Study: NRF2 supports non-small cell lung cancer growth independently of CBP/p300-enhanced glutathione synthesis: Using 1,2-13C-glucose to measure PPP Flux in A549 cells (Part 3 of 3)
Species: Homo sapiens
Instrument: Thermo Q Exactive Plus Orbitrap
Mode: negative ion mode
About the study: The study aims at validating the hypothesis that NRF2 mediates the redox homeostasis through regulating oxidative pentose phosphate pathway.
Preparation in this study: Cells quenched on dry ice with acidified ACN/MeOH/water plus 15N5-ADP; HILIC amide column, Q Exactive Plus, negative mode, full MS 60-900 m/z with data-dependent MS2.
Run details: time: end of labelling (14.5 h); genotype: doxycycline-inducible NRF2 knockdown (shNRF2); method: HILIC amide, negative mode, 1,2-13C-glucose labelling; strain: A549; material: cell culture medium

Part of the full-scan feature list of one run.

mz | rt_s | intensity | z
383.881 | 267 | 1.8e5 | -
343.046 | 267 | 1.7e5 | -
302.055 | 267 | 1.5e5 | -
401.079 | 267 | 1.2e5 | -
386.544 | 267 | 1.2e5 | -
194.914 | 267 | 9.9e4 | -
447.083 | 267 | 8.5e4 | -
92.024 | 268 | 1.1e5 | -
371.393 | 268 | 8.3e5 | -
134.046 | 268 | 8.2e5 | -
115.920 | 268 | 3.8e5 | -
329.051 | 268 | 2.8e5 | -
398.124 | 268 | 2.3e5 | -
159.938 | 268 | 2.3e5 | -
172.008 | 268 | 2.0e5 | -
164.079 | 268 | 1.8e5 | -
345.025 | 268 | 1.7e5 | -
141.070 | 268 | 1.7e5 | -
278.042 | 268 | 1.4e5 | -
121.022 | 268 | 1.3e5 | -
378.568 | 268 | 1.3e5 | -
228.042 | 268 | 1.3e5 | -
120.063 | 268 | 1.2e5 | -
329.225 | 268 | 1.1e5 | -
150.013 | 268 | 1.1e5 | -
320.572 | 268 | 1.1e5 | -
574.108 | 268 | 1.0e5 | -
367.566 | 268 | 1.0e5 | -
116.971 | 268 | 9.6e4 | -
223.038 | 268 | 9.2e4 | -
203.023 | 268 | 9.1e4 | -
369.097 | 268 | 8.8e4 | -
154.946 | 268 | 1.1e6 | -
132.922 | 268 | 9.4e5 | -
95.951 | 268 | 6.5e5 | -
116.933 | 268 | 4.5e5 | -
342.567 | 268 | 3.7e5 | 2
237.952 | 268 | 3.6e5 | -
382.069 | 268 | 3.2e5 | 3
366.067 | 268 | 3.1e5 | -
99.925 | 268 | 2.9e5 | -
730.132 | 268 | 2.3e5 | -
356.551 | 268 | 2.1e5 | -
116.968 | 268 | 2.1e5 | -
116.923 | 268 | 1.8e5 | -
557.593 | 268 | 1.7e5 | -
249.100 | 268 | 1.4e5 | -
100.932 | 268 | 1.3e5 | -
310.036 | 268 | 1.3e5 | -
284.920 | 268 | 1.2e5 | -
171.873 | 268 | 1.0e5 | -
347.736 | 268 | 9.8e4 | -
194.993 | 268 | 9.7e4 | -
277.043 | 268 | 9.7e4 | -
243.374 | 268 | 8.5e4 | -
210.900 | 268 | 2.9e5 | -
369.726 | 268 | 2.0e5 | 3
143.020 | 268 | 1.7e5 | -
271.547 | 268 | 1.5e5 | -
420.092 | 268 | 1.3e5 | -
276.583 | 268 | 1.2e5 | -
414.409 | 268 | 9.5e4 | -
383.734 | 268 | 8.9e4 | -
267.030 | 268 | 8.8e4 | -
242.706 | 269 | 8.1e5 | 3
362.399 | 269 | 7.9e5 | -
356.049 | 269 | 4.9e5 | -
371.727 | 269 | 4.0e5 | -
88.987 | 269 | 3.7e5 | -
167.877 | 269 | 3.5e5 | -
376.556 | 269 | 2.2e5 | -
370.731 | 269 | 2.2e5 | -
544.102 | 269 | 2.1e5 | -
417.073 | 269 | 1.8e5 | -
355.557 | 269 | 1.8e5 | -
378.317 | 269 | 1.7e5 | -
174.933 | 269 | 1.6e5 | -
176.843 | 269 | 1.5e5 | -
103.002 | 269 | 1.5e5 | -
731.135 | 269 | 1.4e5 | -
141.021 | 269 | 1.2e5 | -
248.846 | 269 | 1.2e5 | -
584.598 | 269 | 1.1e5 | -
413.547 | 269 | 1.0e5 | -
193.035 | 269 | 9.7e4 | -
558.095 | 269 | 8.7e4 | -
389.062 | 270 | 2.2e5 | -
456.996 | 270 | 1.4e5 | -
311.902 | 270 | 1.0e5 | -
271.798 | 270 | 9.1e4 | -
106.040 | 270 | 1.1e6 | -
381.734 | 270 | 3.9e5 | -
124.051 | 270 | 9.3e4 | -
265.043 | 270 | 3.1e5 | -
62.003 | 270 | 1.7e5 | -
362.733 | 271 | 5.3e5 | 3
125.042 | 271 | 5.2e5 | -
573.105 | 271 | 3.7e5 | -
329.050 | 271 | 1.6e5 | -
361.020 | 271 | 1.5e5 | -
504.759 | 271 | 1.4e5 | -
414.744 | 271 | 1.3e5 | -
584.096 | 271 | 1.2e5 | -
611.628 | 271 | 1.1e5 | -
383.734 | 271 | 1.1e5 | -
131.034 | 271 | 9.3e4 | -
199.987 | 271 | 8.7e4 | -
376.406 | 271 | 3.4e5 | 3
178.972 | 271 | 2.2e5 | -
127.000 | 272 | 5.8e5 | -
99.924 | 272 | 2.6e5 | -
194.914 | 272 | 1.0e5 | -
389.396 | 272 | 9.2e4 | -
120.522 | 272 | 5.5e5 | -
95.979 | 272 | 1.3e5 | -
143.020 | 272 | 1.1e5 | -
61.989 | 272 | 9.8e4 | -
611.126 | 273 | 1.7e5 | -
544.604 | 273 | 1.4e5 | -
169.123 | 273 | 8.7e4 | -
625.124 | 273 | 8.5e4 | -
65.013 | 273 | 1.4e6 | -
407.081 | 273 | 4.7e5 | -
116.886 | 273 | 2.1e5 | -
573.606 | 273 | 2.0e5 | -
423.741 | 273 | 1.5e5 | -
414.743 | 273 | 1.4e5 | -
194.817 | 273 | 8.4e4 | -
417.083 | 273 | 8.1e4 | -
416.413 | 274 | 2.6e5 | 3
125.899 | 274 | 1.8e5 | -
414.409 | 274 | 1.3e5 | -
364.047 | 274 | 2.1e5 | -
106.040 | 275 | 6.5e5 | -
137.026 | 275 | 8.4e4 | -
186.933 | 275 | 8.0e4 | -
407.416 | 276 | 3.8e5 | -
407.750 | 276 | 1.3e5 | -
378.318 | 276 | 8.3e4 | -
106.040 | 276 | 1.0e6 | -
109.040 | 276 | 2.3e5 | -
125.899 | 276 | 2.0e5 | -
92.024 | 276 | 1.0e5 | -
276.677 | 276 | 1.0e5 | -
132.056 | 276 | 8.7e4 | -
239.033 | 277 | 1.1e5 | -
189.040 | 277 | 8.1e4 | -
384.032 | 277 | 1.7e5 | 2
347.044 | 277 | 1.2e5 | -
134.046 | 277 | 8.5e5 | -
311.020 | 277 | 3.2e5 | -
154.994 | 277 | 1.2e5 | -
187.045 | 277 | 1.1e5 | -
237.699 | 277 | 1.1e5 | -
256.020 | 277 | 9.7e4 | -
94.979 | 278 | 1.1e6 | 1
244.357 | 278 | 1.0e6 | 3
237.030 | 278 | 9.5e5 | -
273.883 | 278 | 8.8e5 | 1
184.380 | 278 | 8.1e5 | -
343.059 | 278 | 6.7e5 | 2
277.075 | 278 | 6.2e5 | -
321.064 | 278 | 5.9e5 | 2
377.403 | 278 | 5.9e5 | -
112.954 | 278 | 5.4e5 | -
199.043 | 278 | 4.8e5 | -
133.013 | 278 | 4.5e5 | -
99.925 | 278 | 4.0e5 | -
274.881 | 278 | 3.8e5 | -
209.040 | 278 | 3.7e5 | 2
368.058 | 278 | 3.6e5 | 2
295.018 | 278 | 2.8e5 | 3
731.116 | 278 | 2.8e5 | 1
255.079 | 278 | 2.6e5 | -
276.342 | 278 | 2.4e5 | -
245.036 | 278 | 2.3e5 | 3
387.036 | 278 | 2.3e5 | 2
269.026 | 278 | 2.2e5 | 3
373.051 | 278 | 2.2e5 | 2
282.550 | 278 | 2.1e5 | -
267.030 | 278 | 1.8e5 | -
217.011 | 278 | 1.7e5 | -
315.929 | 278 | 1.7e5 | -
229.694 | 278 | 1.7e5 | -
428.838 | 278 | 1.6e5 | -
161.913 | 278 | 1.6e5 | -
365.278 | 278 | 1.6e5 | -
299.069 | 278 | 1.5e5 | -
165.050 | 278 | 1.4e5 | -
249.100 | 278 | 1.3e5 | -
505.422 | 278 | 1.3e5 | -
248.365 | 278 | 1.1e5 | -
303.013 | 278 | 1.1e5 | -
155.063 | 278 | 1.0e5 | -
91.264 | 278 | 9.2e4 | -
178.842 | 278 | 9.2e4 | -
197.902 | 278 | 9.0e4 | -
173.045 | 278 | 8.6e4 | -
160.892 | 278 | 8.1e4 | -
356.551 | 278 | 1.9e5 | -
125.899 | 278 | 1.7e5 | -
377.550 | 278 | 8.3e4 | -
281.249 | 278 | 8.0e4 | -
276.941 | 278 | 1.4e5 | -
198.983 | 278 | 1.2e5 | -
252.924 | 278 | 1.0e5 | -
169.086 | 278 | 8.5e4 | -
174.946 | 279 | 5.6e5 | -
255.686 | 279 | 1.7e5 | -
282.801 | 279 | 1.0e5 | -
254.959 | 279 | 2.3e5 | -
197.154 | 279 | 8.0e4 | -
106.040 | 279 | 6.7e5 | -
377.737 | 279 | 1.8e5 | -
229.039 | 279 | 1.8e5 | -
576.596 | 279 | 1.0e5 | -
395.038 | 279 | 8.8e4 | -
282.299 | 279 | 2.2e5 | -
222.367 | 279 | 1.2e5 | -
364.829 | 279 | 9.8e4 | -
248.846 | 279 | 9.4e4 | -
196.903 | 280 | 7.0e5 | -
213.707 | 280 | 4.6e5 | 3
384.061 | 280 | 4.5e5 | 3
237.364 | 280 | 3.8e5 | -
566.107 | 280 | 3.7e5 | 2
277.576 | 280 | 2.1e5 | -
169.876 | 280 | 1.8e5 | -
199.378 | 280 | 1.7e5 | -
365.280 | 280 | 8.9e4 | -
362.071 | 280 | 1.4e5 | -
414.038 | 280 | 1.2e5 | -
577.098 | 280 | 9.6e4 | -
364.549 | 280 | 8.6e4 | -
573.606 | 280 | 8.3e4 | -
94.979 | 281 | 1.1e6 | -
415.017 | 281 | 9.4e4 | -
155.063 | 281 | 9.2e4 | -
382.402 | 281 | 8.5e4 | -
116.968 | 281 | 2.1e5 | -
196.910 | 281 | 2.0e5 | -
351.860 | 281 | 1.6e5 | -
62.003 | 281 | 1.5e5 | -
143.020 | 281 | 1.1e5 | -
249.100 | 281 | 1.1e5 | -
255.581 | 281 | 1.1e5 | -
194.993 | 281 | 8.9e4 | -
414.743 | 281 | 8.3e4 | -
364.070 | 281 | 8.3e4 | -
142.943 | 281 | 8.1e4 | -
106.040 | 281 | 9.9e5 | -
124.050 | 281 | 8.8e4 | -
565.605 | 281 | 6.2e5 | -
184.714 | 281 | 2.4e5 | -
378.564 | 281 | 2.3e5 | -
169.877 | 281 | 1.9e5 | -
76.969 | 281 | 1.3e5 | -
155.107 | 281 | 9.6e4 | -
378.318 | 281 | 9.5e4 | -
211.170 | 281 | 9.0e4 | -
505.756 | 281 | 8.1e4 | -
107.035 | 282 | 1.2e5 | -
401.078 | 282 | 8.8e4 | -
235.697 | 282 | 1.1e5 | -
378.815 | 283 | 1.9e5 | -
194.818 | 283 | 8.8e4 | -
120.021 | 283 | 9.6e5 | -
116.923 | 283 | 2.0e5 | -
372.560 | 283 | 1.4e5 | -
505.088 | 283 | 1.3e5 | -
242.705 | 283 | 8.7e4 | -
248.987 | 284 | 1.3e5 | -
252.948 | 284 | 9.9e4 | -
447.083 | 284 | 9.2e4 | -
515.762 | 284 | 8.8e4 | 3
281.249 | 284 | 8.5e4 | -
496.762 | 284 | 8.2e4 | -
120.021 | 284 | 8.9e5 | -
132.922 | 284 | 8.0e5 | -
78.958 | 284 | 4.5e5 | -
116.933 | 284 | 4.4e5 | -
116.968 | 284 | 2.1e5 | -
60.031 | 284 | 1.6e5 | -
378.386 | 284 | 1.1e5 | -
249.100 | 284 | 9.9e4 | -
155.063 | 284 | 9.3e4 | -
194.993 | 284 | 8.3e4 | -
125.899 | 284 | 2.0e5 | -
376.390 | 284 | 1.4e5 | -
278.042 | 284 | 1.3e5 | -
186.933 | 284 | 9.5e4 | -
110.024 | 285 | 9.6e4 | -
239.201 | 285 | 8.1e4 | -
566.097 | 286 | 1.3e6 | 1
288.040 | 286 | 1.1e6 | 2
350.861 | 286 | 6.3e5 | -
362.733 | 286 | 4.8e5 | -
391.717 | 286 | 3.8e5 | -
577.088 | 286 | 2.7e5 | -
283.538 | 286 | 2.6e5 | 2
270.889 | 286 | 2.0e5 | -
363.068 | 286 | 1.5e5 | -
125.899 | 286 | 1.4e5 | -
289.083 | 286 | 1.2e5 | -
496.428 | 286 | 1.2e5 | -
189.040 | 286 | 8.8e4 | -
178.842 | 286 | 8.4e4 | -
347.044 | 286 | 8.0e4 | -
282.796 | 286 | 1.3e6 | -
137.939 | 286 | 6.2e5 | -
283.046 | 286 | 5.5e5 | -
116.933 | 286 | 3.9e5 | -
379.065 | 286 | 2.6e5 | -
116.886 | 286 | 2.1e5 | -
283.788 | 286 | 2.0e5 | -
292.034 | 286 | 1.9e5 | -
368.871 | 286 | 1.9e5 | -
194.915 | 286 | 1.2e5 | -
295.018 | 286 | 1.2e5 | -
248.846 | 286 | 9.6e4 | -
194.817 | 286 | 9.2e4 | -
62.984 | 286 | 8.3e4 | -
277.043 | 286 | 8.1e4 | -
352.928 | 286 | 1.1e5 | -
370.060 | 287 | 8.3e4 | -
347.735 | 287 | 3.3e5 | -
283.297 | 287 | 2.4e5 | -
378.400 | 287 | 2.3e5 | 3
385.393 | 287 | 2.1e5 | 3
372.319 | 287 | 1.1e5 | -
66.017 | 287 | 9.7e4 | -
255.686 | 287 | 9.6e4 | -
155.063 | 287 | 8.4e4 | -
60.031 | 287 | 1.4e5 | -
292.285 | 287 | 1.3e5 | -
390.047 | 288 | 2.8e5 | 3
116.968 | 288 | 2.3e5 | -
293.536 | 288 | 1.9e5 | -
333.072 | 288 | 1.3e5 | -
249.100 | 288 | 1.0e5 | -
284.047 | 288 | 9.8e4 | -
194.993 | 288 | 8.3e4 | -
282.299 | 288 | 9.1e4 | -
379.399 | 288 | 1.3e5 | -
218.999 | 288 | 9.8e4 | -
106.040 | 288 | 5.7e5 | -
348.070 | 288 | 1.7e5 | -
184.937 | 289 | 2.2e5 | -
199.043 | 289 | 9.8e4 | -
510.764 | 289 | 1.4e5 | -
154.994 | 289 | 1.4e5 | -
392.386 | 289 | 9.9e4 | -
278.042 | 289 | 9.5e4 | -
197.902 | 289 | 8.6e4 | -
288.291 | 290 | 8.4e5 | 2
389.712 | 290 | 3.1e5 | -
318.409 | 290 | 1.6e5 | -
321.533 | 290 | 1.5e5 | -
284.039 | 290 | 9.8e4 | -
382.728 | 290 | 9.1e4 | -
383.072 | 290 | 2.6e5 | -
155.007 | 290 | 9.8e4 | -
94.979 | 290 | 1.2e6 | -
566.598 | 290 | 1.1e6 | 1
192.911 | 290 | 1.1e6 | -
362.399 | 290 | 6.5e5 | -
286.912 | 290 | 4.4e5 | -
392.051 | 290 | 3.3e5 | -
224.877 | 290 | 3.1e5 | -
271.547 | 290 | 3.1e5 | -
271.798 | 290 | 2.8e5 | -
116.968 | 290 | 2.6e5 | -
116.923 | 290 | 2.5e5 | -
125.899 | 290 | 2.4e5 | -
293.787 | 290 | 2.0e5 | -
62.003 | 290 | 1.9e5 | -
61.985 | 290 | 1.4e5 | -
342.925 | 290 | 1.3e5 | -
260.550 | 290 | 1.3e5 | -
392.908 | 290 | 1.2e5 | -
352.858 | 290 | 1.2e5 | -
194.915 | 290 | 1.2e5 | -
249.100 | 290 | 1.2e5 | -
194.994 | 290 | 1.2e5 | -
238.950 | 290 | 1.1e5 | -
333.407 | 290 | 1.1e5 | -
246.937 | 290 | 1.0e5 | -
289.033 | 290 | 1.0e5 | -
226.874 | 290 | 9.9e4 | -
155.063 | 290 | 9.8e4 | -
370.731 | 290 | 9.5e4 | -
267.054 | 290 | 8.6e4 | -
255.079 | 290 | 8.4e4 | -
388.316 | 290 | 1.1e5 | -
417.073 | 290 | 8.4e4 | -
382.821 | 291 | 2.7e5 | -
577.590 | 291 | 1.8e5 | -
225.186 | 291 | 8.0e4 | -
106.040 | 292 | 5.7e5 | -
194.817 | 292 | 8.5e4 | -
